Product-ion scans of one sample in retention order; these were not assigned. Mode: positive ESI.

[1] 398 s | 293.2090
ProductMz:
95.0451,99.0771,105.0708,107.0490,107.0828,109.0604,121.0614,131.0827,135.1147,151.1113,158.0688,159.1106,161.0970,173.0092,187.1029,202.1053,219.1377,293.2089
norm. int.:
4.1,2.0,2.9,3.8,2.1,2.4,5.0,2.3,2.5,3.0,2.0,2.3,2.4,2.3,2.0,2.1,3.8,100.0

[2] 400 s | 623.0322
ProductMz:
269.9328,287.9454,289.9420,331.9519,351.9566,373.9654,393.9698,395.9659,411.9741,413.9750,415.9713,455.9868,457.9848,475.9933,477.9867,478.9871,540.0063,541.0114,547.2305,558.0145,607.2578,623.0317
norm. int.:
4.5,4.4,8.8,12.4,10.2,6.5,20.2,7.2,5.7,14.2,18.1,21.0,6.4,24.6,41.2,5.5,100.0,13.5,6.5,29.8,6.7,84.8

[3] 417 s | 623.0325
ProductMz:
289.9427,331.9507,351.9615,353.9564,391.9712,393.9702,395.9655,413.9768,415.9713,455.9859,457.9832,475.9925,477.9875,478.9851,540.0052,541.0067,547.2329,558.0145,559.0201,575.2232,607.2576,623.0323
norm. int.:
11.6,19.7,6.6,7.5,6.7,24.7,6.5,16.5,13.6,19.9,6.7,23.2,34.5,6.3,100.0,11.7,10.0,33.9,6.3,6.1,12.6,88.1

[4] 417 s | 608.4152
ProductMz:
95.0822,161.1312,173.0908,177.1633,203.1794,212.9964,217.1952,235.1597,269.1866,377.3171,378.3174,476.2219,519.2343,531.2385,532.2364,549.2478,550.2523,551.2323,581.2724,591.2589,592.2643,606.4341
norm. int.:
6.8,7.4,9.6,6.7,8.1,7.3,7.0,7.3,8.0,34.8,26.7,18.9,6.9,41.2,26.9,100.0,38.1,9.9,9.5,33.2,7.1,8.6

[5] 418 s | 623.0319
ProductMz:
269.9362,287.9443,290.9293,291.9389,329.9588,331.9539,351.9585,371.9667,373.9604,393.9698,395.9656,413.9737,415.9726,455.9864,457.9814,475.9951,477.9891,540.0066,541.0061,558.0178,607.2579,623.0319
norm. int.:
4.3,7.1,5.6,6.7,4.6,16.8,7.3,6.2,4.8,23.0,4.5,13.2,13.8,21.2,7.7,24.8,37.6,100.0,14.8,31.6,6.7,73.7

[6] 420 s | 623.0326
ProductMz:
289.9431,331.9529,351.9614,353.9492,393.9684,413.9756,415.9665,455.9861,465.2269,475.9923,477.9881,501.2248,530.2531,537.2722,540.0047,541.0062,546.2495,547.2573,558.0163,606.2691,607.2692,623.0314
norm. int.:
10.0,13.9,9.2,9.0,27.3,12.1,10.1,19.6,9.2,24.7,39.7,10.7,26.5,10.2,100.0,10.5,23.3,19.3,35.6,51.8,16.9,91.8

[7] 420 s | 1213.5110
ProductMz:
153.0941,180.0534,195.0963,195.1384,266.1347,357.1611,412.1298,451.2536,459.2465,495.1923,543.3832,606.2583,607.2542,608.2603,609.2704,610.2853,636.4559,646.2521,673.3228,727.5244,731.1379,766.5069
norm. int.:
3.1,3.6,4.7,3.1,3.0,3.4,2.8,3.6,3.4,2.9,2.9,3.9,100.0,30.4,10.7,4.4,3.2,3.0,2.9,3.7,2.9,3.1

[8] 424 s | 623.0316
ProductMz:
204.9692,289.9413,290.9237,331.9524,333.9512,351.9581,354.9427,373.9635,393.9693,395.9628,411.9785,413.9775,415.9687,455.9855,457.9782,475.9935,477.9885,540.0059,541.0115,558.0161,559.0108,623.0320
norm. int.:
4.7,6.3,6.8,9.2,5.3,11.8,4.8,5.1,24.5,5.4,6.6,16.1,18.9,25.0,6.7,20.7,33.0,100.0,15.4,33.7,5.0,93.2

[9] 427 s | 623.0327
ProductMz:
125.9891,287.9446,289.9402,329.9556,331.9544,351.9606,352.9375,353.9510,391.9749,393.9698,395.9594,413.9739,415.9708,455.9828,457.9810,475.9944,477.9871,478.9888,540.0057,541.0123,558.0180,623.0305
norm. int.:
4.7,4.6,5.2,4.9,7.1,9.5,5.7,5.6,4.7,20.9,4.4,12.1,12.0,22.5,7.0,24.4,40.6,5.8,100.0,11.5,33.4,81.3

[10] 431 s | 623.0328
ProductMz:
287.9453,290.9220,309.9532,311.9436,331.9536,351.9602,393.9693,395.9668,413.9757,415.9704,455.9880,457.9804,475.9925,477.9908,540.0045,541.0084,545.2189,558.0151,564.2293,573.2144,605.2368,623.0319
norm. int.:
6.0,4.8,4.8,4.4,11.3,7.6,21.3,6.2,15.4,10.5,21.9,5.5,20.8,35.2,100.0,11.7,10.0,33.3,5.5,11.6,8.0,89.9

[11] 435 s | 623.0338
ProductMz:
287.9472,289.9424,290.9267,291.9364,329.9544,331.9541,351.9618,373.9662,393.9716,413.9740,415.9697,455.9917,457.9812,475.9919,477.9893,491.2093,522.2215,536.2382,540.0062,541.0037,558.0168,623.0323
norm. int.:
6.4,9.9,5.5,6.6,6.6,14.2,9.0,6.7,17.8,19.3,15.9,15.5,5.8,23.1,46.0,10.3,5.6,7.0,100.0,10.6,37.3,80.1

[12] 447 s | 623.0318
ProductMz:
289.9389,291.9344,311.9439,331.9504,353.9522,373.9622,393.9697,413.9724,415.9686,455.9894,457.9827,475.9948,477.9872,517.1865,540.0047,541.0093,545.2125,558.0137,573.2112,577.2412,605.2377,623.0317
norm. int.:
11.9,5.7,5.3,12.3,7.9,5.2,27.1,14.8,16.2,18.8,9.8,15.7,41.8,5.3,95.2,12.6,6.1,31.1,8.9,5.9,10.0,100.0

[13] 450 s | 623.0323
ProductMz:
287.9475,289.9404,290.9228,291.9391,331.9508,349.9599,351.9563,373.9632,391.9756,393.9680,413.9756,415.9709,455.9894,457.9793,475.9931,476.9964,477.9885,478.9806,540.0056,541.0087,558.0123,623.0284
norm. int.:
8.1,7.7,5.7,5.4,15.0,6.3,11.7,7.3,5.1,33.7,21.6,18.5,18.1,7.0,26.6,6.2,38.6,5.5,100.0,11.2,38.1,92.2

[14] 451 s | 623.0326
ProductMz:
269.9361,274.9271,289.9401,311.9427,331.9517,351.9583,393.9712,395.9648,413.9746,415.9713,416.9653,455.9862,475.9933,477.9861,478.9821,519.2418,536.2318,540.0048,541.0103,558.0175,573.2154,623.0309
norm. int.:
9.5,5.1,11.4,5.4,13.6,7.5,23.7,5.8,15.1,19.0,5.0,20.4,31.1,33.8,6.5,5.7,5.0,100.0,12.2,36.7,5.6,90.5

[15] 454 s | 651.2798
ProductMz:
109.0595,173.1333,268.1121,431.1836,460.2281,461.2313,487.2474,505.2161,533.2592,539.2390,540.2445,563.2189,575.2567,589.1697,591.2598,592.2614,593.2745,594.2758,595.2837,619.2564,635.2733,651.2807
norm. int.:
1.4,1.0,1.0,1.1,1.5,4.2,1.7,1.6,5.9,3.5,2.2,1.4,1.7,2.0,15.4,3.6,30.6,10.5,1.5,1.1,1.5,100.0

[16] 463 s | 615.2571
ProductMz:
95.0817,135.0794,145.0986,151.0748,165.0906,169.2088,204.1796,210.0761,229.1740,231.1435,259.0353,292.2141,293.1289,327.2246,427.3660,524.2122,527.4453,539.2439,540.2444,541.2536,613.4521,615.2501
norm. int.:
4.7,4.8,3.6,3.6,3.8,3.3,3.2,3.9,3.8,3.8,3.2,3.4,3.8,4.1,3.7,3.8,3.4,100.0,36.7,11.5,4.1,4.5

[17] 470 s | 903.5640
ProductMz:
195.0975,225.0433,227.1214,356.0731,429.0906,503.2489,521.2453,537.2505,538.2552,539.2531,565.2400,566.2490,581.2778,582.2811,607.2499,608.2579,625.2648,626.2673,627.2606,885.5464,886.5574,903.5615
norm. int.:
6.5,8.8,7.8,8.1,10.1,17.6,8.8,18.5,38.6,10.0,36.6,20.9,8.7,9.4,22.5,12.3,100.0,30.7,7.0,15.7,9.7,50.8

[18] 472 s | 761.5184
ProductMz:
97.0258,107.0843,127.0327,171.1039,177.1163,184.0708,185.0757,189.1090,190.1092,239.0930,297.1334,299.0597,315.1418,316.1428,333.1504,393.3493,411.3599,412.3609,413.3654,429.3704,430.3743,431.3816
norm. int.:
3.4,3.1,4.1,7.0,3.4,100.0,4.7,33.7,5.7,2.9,5.9,3.7,12.6,5.1,3.8,3.5,62.5,20.0,3.8,68.2,21.4,4.4

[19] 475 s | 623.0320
ProductMz:
245.9346,285.9516,289.9423,290.9254,291.9395,311.9494,329.9558,331.9522,351.9517,393.9667,413.9768,415.9671,455.9853,457.9859,475.9895,477.9879,520.0015,540.0073,541.0100,558.0165,559.0184,623.0291
norm. int.:
6.0,5.9,5.5,6.1,5.5,6.5,8.4,16.7,9.5,29.1,9.2,19.7,19.4,5.7,22.3,52.0,5.8,100.0,15.7,37.2,7.9,89.1

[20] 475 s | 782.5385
ProductMz:
141.0360,184.0712,185.0432,185.0760,199.0570,201.0357,203.0484,238.0816,295.1106,312.1137,313.1297,320.2570,330.1472,390.2934,391.3015,554.3235,582.3632,583.3566,584.3654,612.3721,764.5240,782.5428
norm. int.:
2.1,100.0,4.2,3.5,2.1,13.5,10.8,2.4,2.6,4.0,3.9,6.5,4.2,8.3,3.6,4.3,6.0,3.6,2.4,2.8,2.8,13.7

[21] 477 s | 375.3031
ProductMz:
157.0973,182.1056,183.1138,195.1146,197.1285,207.1165,208.1213,209.1300,210.1367,211.1449,220.1206,221.1295,222.1338,223.1450,234.1383,235.1450,236.1510,249.1614,250.1684,251.1764,252.1824,375.3021
norm. int.:
21.2,11.8,14.2,29.1,12.7,16.6,25.3,53.3,18.0,26.8,14.0,16.3,14.4,43.6,27.1,80.6,20.6,92.7,80.3,55.6,11.3,100.0

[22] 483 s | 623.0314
ProductMz:
204.9722,269.9319,287.9475,291.9412,331.9512,349.9621,351.9607,353.9552,391.9782,393.9702,396.9490,413.9775,415.9712,455.9853,457.9790,475.9909,477.9909,540.0060,541.0060,542.0198,558.0171,623.0330
norm. int.:
4.6,5.8,10.1,7.2,11.2,4.6,14.5,6.1,6.8,25.2,4.5,13.4,15.3,23.1,8.2,29.0,43.4,99.7,16.1,5.2,28.9,100.0

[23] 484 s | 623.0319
ProductMz:
269.9345,289.9348,290.0083,291.9401,311.9469,331.9581,333.9469,351.9599,373.9655,393.9701,395.9661,413.9774,415.9692,455.9835,457.9750,475.9936,477.9881,540.0048,541.0102,558.0161,559.0203,623.0291
norm. int.:
7.4,7.5,5.7,5.7,6.2,9.7,6.5,7.6,6.2,23.2,5.7,14.3,15.7,15.3,6.4,26.0,43.1,100.0,14.2,36.9,7.5,99.2

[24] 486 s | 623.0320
ProductMz:
125.9885,204.9686,287.9421,289.9395,329.9533,331.9527,351.9569,393.9715,395.9707,413.9785,415.9715,437.3387,455.9854,457.9865,475.9946,476.9904,477.9864,540.0051,541.0030,558.0159,559.0175,623.0329
norm. int.:
4.4,5.8,4.6,6.5,4.9,9.4,6.8,22.5,5.8,21.8,14.0,7.5,19.6,4.3,21.3,6.7,35.7,87.9,12.0,32.4,4.4,100.0

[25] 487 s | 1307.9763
ProductMz:
377.3174,378.3214,379.3227,393.3137,395.3264,396.3319,411.3244,412.3273,429.3329,430.3371,451.3156,452.3193,453.3237,469.3265,470.3300,471.3295,492.3436,493.3455,879.6461,880.6512,881.6520
norm. int.:
17.3,9.3,1.6,1.3,3.4,2.3,1.1,1.0,4.3,1.6,100.0,29.0,4.8,24.4,8.5,1.7,3.2,1.5,6.8,4.0,1.0

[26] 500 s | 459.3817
ProductMz:
95.0838,99.0406,107.0834,109.0985,121.0989,122.1013,123.1144,135.1156,137.1282,149.1310,151.1433,163.1448,164.1481,175.1460,177.1622,179.1068,189.1620,191.1762,205.1938,219.2081,221.1516,223.1681
norm. int.:
33.1,17.6,19.0,100.0,26.7,12.2,13.5,17.4,29.5,52.2,11.7,67.8,13.5,35.3,26.2,11.3,21.0,16.3,56.6,33.5,58.8,11.9

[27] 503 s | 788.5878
ProductMz:
133.0983,138.0893,156.1003,178.1204,184.0711,185.0752,257.2260,273.2187,274.2238,274.2474,275.2345,278.2450,282.2768,290.2478,291.2478,292.2577,300.2881,301.2900,308.2538,309.2610,556.5107,574.5236
norm. int.:
5.5,32.3,7.4,5.4,100.0,9.5,7.2,8.2,7.8,13.3,13.7,6.3,5.7,21.1,6.1,7.5,21.7,6.6,13.2,6.5,5.3,7.6

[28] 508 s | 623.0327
ProductMz:
268.9818,274.9322,329.9567,331.9558,333.9485,349.9572,351.9572,353.9576,393.9687,413.9762,415.9681,453.3360,455.9836,475.9934,477.9875,478.9873,540.0048,541.0067,558.0190,562.2890,621.3054,623.0324
norm. int.:
6.4,6.5,8.5,17.8,8.5,7.6,6.7,6.3,21.2,12.3,15.4,11.5,23.0,32.2,48.6,10.0,86.5,8.4,33.3,5.9,6.6,100.0

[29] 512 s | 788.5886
ProductMz:
109.0973,124.9984,131.0833,133.0963,184.0711,185.0754,193.1914,203.1790,231.2097,245.2299,257.2207,274.2496,275.2352,283.1147,290.2496,291.2450,300.2922,556.5096,558.5288,574.5155,575.5251,785.5464
norm. int.:
10.7,4.9,4.7,4.9,100.0,5.1,5.8,5.2,4.5,6.5,9.5,27.1,15.7,6.1,11.0,6.5,6.3,18.1,6.5,10.3,7.9,7.9

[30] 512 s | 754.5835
ProductMz:
108.0838,117.0890,121.1009,145.0982,173.1252,175.1272,184.0712,209.1309,233.1805,245.2128,257.2293,274.2486,275.2340,276.2751,291.2146,301.2989,364.3310,447.2928,506.3411,572.5154,621.4133,737.4824
norm. int.:
8.5,11.8,8.5,14.7,8.7,13.4,100.0,9.7,9.5,8.6,10.6,16.7,16.0,11.3,10.3,8.1,8.4,10.6,8.1,8.2,11.2,8.4

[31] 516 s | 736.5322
ProductMz:
107.0795,120.9647,149.1298,153.0952,164.0051,177.0673,184.0700,243.1545,246.1497,257.1969,277.1452,285.1848,288.1991,407.0781,423.3502,429.3654,467.3126,557.4796,597.4843,638.3747,663.5050,736.5312
norm. int.:
4.1,3.1,2.9,2.6,4.3,2.6,5.1,2.6,2.6,2.5,3.6,2.6,2.9,3.4,3.2,3.7,2.6,2.8,3.9,2.6,5.9,100.0

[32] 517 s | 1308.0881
ProductMz:
151.0712,419.1423,429.3750,430.3753,450.2982,451.3538,452.3565,453.3574,455.3488,469.3624,470.3660,471.3694,492.3761,493.3859,671.1951,759.6131,879.7308,880.7162,882.7415
norm. int.:
1.0,1.0,5.1,2.9,1.1,100.0,38.0,6.5,1.7,47.9,12.3,4.3,6.8,4.3,1.4,1.0,5.7,3.9,1.2

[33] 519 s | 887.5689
ProductMz:
503.2482,515.2393,531.2368,532.2432,547.2311,548.2410,549.2463,550.2501,559.2328,560.2393,590.2517,591.2591,592.2618,593.2650,607.2529,608.2625,609.2693,610.2701,611.2708,869.5612,870.5616,887.5657
norm. int.:
2.0,2.0,12.3,4.8,2.0,3.4,8.6,3.3,11.9,2.6,1.9,100.0,40.1,7.3,4.0,14.7,48.1,18.6,3.4,6.4,3.7,10.8

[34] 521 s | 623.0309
ProductMz:
204.9703,245.9316,287.9413,289.9415,291.9390,331.9505,351.9592,353.9592,373.9677,393.9673,394.9680,413.9749,415.9729,455.9885,456.9969,475.9943,477.9872,478.9898,540.0030,541.0132,558.0165,623.0336
norm. int.:
7.1,4.7,7.0,8.7,6.2,11.7,10.2,5.9,5.7,23.0,4.7,16.0,15.8,20.2,4.7,32.0,41.8,5.0,100.0,12.8,43.1,99.3

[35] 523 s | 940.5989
ProductMz:
219.1710,415.1761,416.1795,417.1817,471.2393,472.2411,473.2442,474.2480,527.2963,528.3035,529.3016,530.3116,564.2329,582.2394,583.2403,584.2441,584.3570,620.2825,638.3099,639.3046,695.3801,940.5987
norm. int.:
3.4,3.0,5.4,2.9,2.2,7.4,4.9,1.4,2.6,6.5,4.3,1.5,2.2,1.7,2.8,1.3,1.3,1.5,1.5,1.5,1.4,100.0

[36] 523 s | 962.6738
ProductMz:
109.0995,147.1107,193.1547,206.0377,255.2103,259.1621,415.1692,471.2340,472.2333,527.2986,528.2990,563.2225,581.2386,582.2385,607.2696,627.2527,637.2303,638.2985,693.3663,749.4286,750.4186,962.6724
norm. int.:
9.6,12.0,9.8,9.6,10.1,11.9,46.8,27.9,16.5,44.7,28.6,11.0,16.0,10.2,9.3,10.0,9.4,29.3,27.0,13.2,12.9,100.0

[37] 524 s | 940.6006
ProductMz:
135.1196,147.1077,201.1576,204.1381,219.1726,229.1555,260.2528,283.1683,404.2056,415.1769,416.1787,472.2323,511.2621,528.3098,530.3107,564.2265,582.2463,593.2610,619.2918,695.3624,733.4453,940.6013
norm. int.:
5.5,5.3,5.8,4.3,6.0,4.9,5.0,4.3,6.8,9.0,6.2,10.4,4.3,7.4,8.9,5.2,7.1,5.9,4.5,7.7,4.5,100.0

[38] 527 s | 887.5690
ProductMz:
515.2420,531.2388,532.2411,536.2414,548.2408,549.2491,550.2517,559.2341,560.2368,590.2525,591.2593,592.2630,593.2657,607.2552,608.2625,609.2695,610.2724,611.2772,869.5575,870.5597,871.5633,887.5670
norm. int.:
1.8,12.1,4.7,1.2,4.0,9.4,3.5,9.7,3.4,2.2,100.0,35.0,8.5,1.3,14.6,48.1,16.7,3.6,6.9,4.1,1.2,14.7

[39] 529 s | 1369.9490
ProductMz:
591.2617,592.2643,593.2665,608.2642,609.2720,610.2725,611.2725,869.5626,870.5598,871.5768,887.5717,888.5755,889.5795,890.5806
norm. int.:
37.9,13.6,3.1,3.1,23.3,7.6,1.5,15.5,9.1,2.2,100.0,64.0,17.5,3.8

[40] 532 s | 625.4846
ProductMz:
189.1592,203.1742,207.1694,217.1556,289.9491,331.9541,351.9589,393.9703,407.3305,413.9745,415.9657,455.9830,475.9937,477.9913,478.9912,540.0026,541.0049,558.0256,559.0226,622.0276,623.0317,625.4872
norm. int.:
3.5,2.6,3.1,7.3,2.6,2.6,2.8,5.7,3.4,2.3,3.3,4.6,3.8,4.5,3.8,20.8,6.7,6.3,2.6,100.0,33.1,6.1

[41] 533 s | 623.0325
ProductMz:
167.9978,245.9352,248.9775,269.9349,287.9433,289.9473,291.9407,331.9442,353.9576,371.9645,373.9581,393.9663,413.9725,415.9751,455.9845,457.9796,475.9956,477.9910,540.0063,541.0063,558.0164,623.0296
norm. int.:
6.8,8.8,8.3,6.3,8.0,9.3,7.7,6.0,5.8,6.1,6.3,13.2,16.9,12.3,19.8,11.6,22.4,40.2,100.0,12.7,26.7,99.8

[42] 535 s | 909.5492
ProductMz:
109.1013,121.0983,171.1175,313.0908,323.1601,537.2230,538.2255,555.2395,556.2371,569.2508,581.2164,582.2245,587.2662,588.2601,599.2211,600.2256,613.2408,614.2429,631.2516,632.2573,633.2571,909.5507
norm. int.:
4.4,4.5,3.8,7.3,3.9,29.9,10.1,33.3,10.9,3.9,14.3,5.1,21.6,7.6,3.9,3.8,19.3,12.4,100.0,34.8,9.0,47.0

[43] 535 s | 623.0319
ProductMz:
165.0933,245.9311,274.9311,287.9458,289.9414,311.9413,331.9492,351.9584,353.9537,373.9604,393.9691,413.9727,415.9709,455.9884,457.9813,475.9934,477.9884,540.0047,541.0111,558.0167,621.4150,623.0316
norm. int.:
9.7,8.8,5.2,6.9,6.5,7.6,11.2,8.7,5.3,6.2,25.3,23.0,17.5,27.9,6.6,28.1,27.3,100.0,11.3,35.1,6.2,85.0

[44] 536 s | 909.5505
ProductMz:
107.0854,123.1165,145.0997,147.1139,149.1318,269.2273,537.2274,538.2277,555.2358,556.2273,572.2265,581.2195,582.2139,587.2618,588.2648,591.2584,613.2387,614.2469,631.2543,632.2559,633.2660,909.5548
norm. int.:
5.5,3.7,4.3,3.5,4.5,3.6,36.5,19.7,22.7,8.7,3.5,28.5,6.5,11.5,9.3,4.6,20.2,6.3,100.0,32.6,10.5,51.2

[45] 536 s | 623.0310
ProductMz:
166.0969,204.9672,212.9126,291.9394,309.9495,331.9545,349.9628,351.9634,393.9665,413.9801,415.9719,423.3657,429.3696,430.3825,455.9776,475.9995,477.9891,540.0067,541.0138,558.0164,559.0146,623.0327
norm. int.:
4.4,4.9,4.3,7.9,5.7,10.9,4.0,4.3,17.1,13.0,20.3,4.8,13.2,6.1,11.8,15.0,34.8,92.5,14.3,26.4,4.7,100.0

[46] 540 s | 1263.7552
ProductMz:
203.1032,259.1669,260.1703,261.1740,275.1622,703.4205,749.4144,954.5489,955.5450,1197.7502,1198.7760,1230.7537,1231.7610,1232.7755,1233.7579,1263.7571
norm. int.:
2.2,100.0,31.9,7.4,2.2,1.1,1.1,2.7,1.2,2.2,1.7,6.6,4.8,2.1,1.0,18.2

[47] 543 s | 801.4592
ProductMz:
123.0798,195.0009,247.1334,281.1040,311.1080,319.2293,412.3596,456.1483,472.1424,492.1742,519.2341,522.1825,531.2474,533.2521,534.2556,535.2585,592.2671,593.2766,594.2766,595.2730,799.5382,801.4614
norm. int.:
6.3,6.2,7.2,5.5,5.2,6.7,5.5,5.0,6.4,11.1,5.4,13.3,5.2,57.4,8.1,7.9,51.3,100.0,37.3,12.1,17.9,59.3

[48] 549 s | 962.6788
ProductMz:
95.0839,121.0983,147.1139,187.1457,189.1623,190.0430,199.1474,204.0845,227.1760,263.2401,313.2715,314.2792,337.2736,338.2735,339.2831,368.2562,432.3553,533.2048,575.5036,576.5148,649.2704,962.6730
norm. int.:
6.9,14.8,15.9,8.9,6.8,6.9,6.3,8.7,6.6,10.6,100.0,25.9,74.5,17.5,6.4,6.5,7.9,7.0,28.4,10.9,10.0,13.8

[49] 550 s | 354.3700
ProductMz:
102.0879,112.0918,128.1050,155.0793,158.1474,159.1136,186.1836,214.2075,284.2902,354.3698
norm. int.:
13.9,6.3,5.2,6.7,8.0,5.1,7.8,5.5,4.9,100.0

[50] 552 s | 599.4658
ProductMz:
157.0924,159.1157,168.1380,173.1307,176.1499,193.1929,199.1472,203.1769,207.1749,213.1616,215.1753,244.1968,262.2602,282.2739,411.3586,412.3669,413.3680,424.3855,582.5022,593.2800,594.2714,596.3102
norm. int.:
13.5,7.0,9.8,10.8,8.1,8.8,7.9,7.8,8.1,6.7,6.6,7.4,10.3,7.1,100.0,57.4,10.6,6.7,8.1,7.7,11.6,7.4

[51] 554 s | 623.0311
ProductMz:
135.1143,181.1199,248.9747,267.9411,269.9321,287.9442,289.9445,329.9659,331.9531,333.9499,393.9680,413.9693,415.9737,455.9892,457.9831,475.9932,477.9858,540.0074,541.0135,558.0176,559.0188,623.0326
norm. int.:
6.9,9.6,6.3,9.3,11.2,8.5,8.6,6.3,12.4,7.8,20.6,12.3,10.5,13.6,13.7,22.7,48.3,100.0,14.9,32.0,9.9,85.5

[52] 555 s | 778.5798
ProductMz:
184.0704,348.2839,496.3229,778.5790
norm. int.:
1.6,0.5,0.7,100.0

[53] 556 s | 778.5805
ProductMz:
184.0715,341.3080,348.2823,496.3297,616.5164,778.5793
norm. int.:
0.6,1.0,0.5,1.2,0.5,100.0

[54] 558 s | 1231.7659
ProductMz:
203.1060,259.1674,260.1705,261.1739,275.1637,703.4182,704.4232,899.5968,937.5502,954.5498,955.5528,993.6070,994.6190,995.6097,1157.6887,1198.7673,1199.7716,1200.7690,1201.7731,1227.8184,1228.8119,1231.7664
norm. int.:
1.9,100.0,35.7,5.8,1.9,1.6,1.5,1.6,2.5,2.9,1.8,2.4,4.8,2.5,2.3,16.2,11.0,5.4,1.4,1.4,1.8,52.1

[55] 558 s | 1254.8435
ProductMz:
203.1071,217.1578,219.0983,219.1709,237.1091,239.0940,257.1505,259.1680,260.1697,261.1721,262.1884,275.1632,844.5386,899.6132,952.5320,1008.5950,1009.6076,1064.6487,1065.6891,1120.7188,1121.7365,1254.8463
norm. int.:
2.0,1.6,4.6,2.1,1.2,1.4,1.6,100.0,22.2,1.4,1.2,6.6,1.3,2.1,3.2,3.0,1.2,1.9,1.7,1.7,1.5,42.0

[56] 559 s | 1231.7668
ProductMz:
203.1058,217.1588,259.1674,260.1715,261.1742,275.1624,703.4215,937.5529,938.5633,954.5504,955.5514,993.6117,994.6183,995.6227,996.6229,1198.7701,1199.7683,1200.7715,1201.7823,1227.8179,1228.8154,1231.7673
norm. int.:
3.8,1.3,100.0,34.8,3.9,2.6,2.8,2.2,1.4,2.2,2.4,2.5,4.8,3.2,1.4,16.2,12.8,5.1,1.8,1.3,1.3,53.3

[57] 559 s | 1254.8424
ProductMz:
219.0987,219.1733,239.1320,259.1674,260.1704,261.1779,275.1633,276.1612,299.0564,675.3472,767.5799,783.3422,844.5551,901.6036,952.5291,953.5293,967.5408,1008.5926,1009.6149,1064.6493,1120.7368,1254.8431
norm. int.:
2.1,2.9,1.9,100.0,17.6,4.4,7.3,1.8,1.6,1.6,1.6,1.3,1.3,1.3,1.5,1.4,1.6,2.4,1.3,2.4,2.5,30.1

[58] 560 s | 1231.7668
ProductMz:
203.1028,204.1030,259.1667,260.1703,261.1729,275.1615,411.3653,649.4800,704.4334,817.0022,900.6299,937.5359,954.5473,993.6071,994.6124,995.6357,1157.7102,1159.6781,1198.7659,1199.7626,1200.7754,1231.7631
norm. int.:
3.9,2.6,100.0,46.9,9.7,3.5,2.2,2.2,3.2,2.2,2.4,3.0,2.7,3.2,4.9,2.7,2.0,2.3,12.7,12.7,3.8,32.1

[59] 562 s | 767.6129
ProductMz:
125.0945,187.1522,195.0007,210.0724,217.1937,234.1490,255.2090,262.1408,280.2359,288.1215,290.1404,291.1422,308.1468,309.1486,312.1404,326.1626,424.2707,442.2812,666.5605,707.6460,747.5412,767.6020
norm. int.:
9.0,7.1,21.5,7.9,12.4,8.5,9.3,15.5,7.0,12.0,14.7,8.9,100.0,31.8,7.0,14.5,8.9,8.3,6.6,9.6,6.6,16.3

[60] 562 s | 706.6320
ProductMz:
107.0818,123.1149,124.0858,125.0569,159.0781,159.1117,203.1737,250.1425,255.1669,297.0876,306.1330,309.1344,335.2737,418.2658,438.3476,495.2563,535.4697,593.2897,645.3823,663.4791,703.6541,706.6344
norm. int.:
5.6,3.7,3.3,7.5,3.1,7.0,3.3,7.0,3.5,3.1,8.3,3.8,4.5,3.7,4.4,4.6,3.7,3.8,7.4,3.3,3.3,100.0

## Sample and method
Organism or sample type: Atta texana
Instrument: maXis
Study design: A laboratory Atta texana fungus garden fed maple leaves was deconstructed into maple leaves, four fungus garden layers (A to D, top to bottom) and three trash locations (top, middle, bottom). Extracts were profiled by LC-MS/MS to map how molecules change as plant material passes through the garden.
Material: fungus garden
Setting: fungus garden layer B
Method: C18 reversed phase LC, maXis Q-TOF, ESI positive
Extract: dichloromethane-methanol (2:1)
Data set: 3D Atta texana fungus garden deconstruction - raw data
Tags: Atta texana, Fungus-growing Atta texana
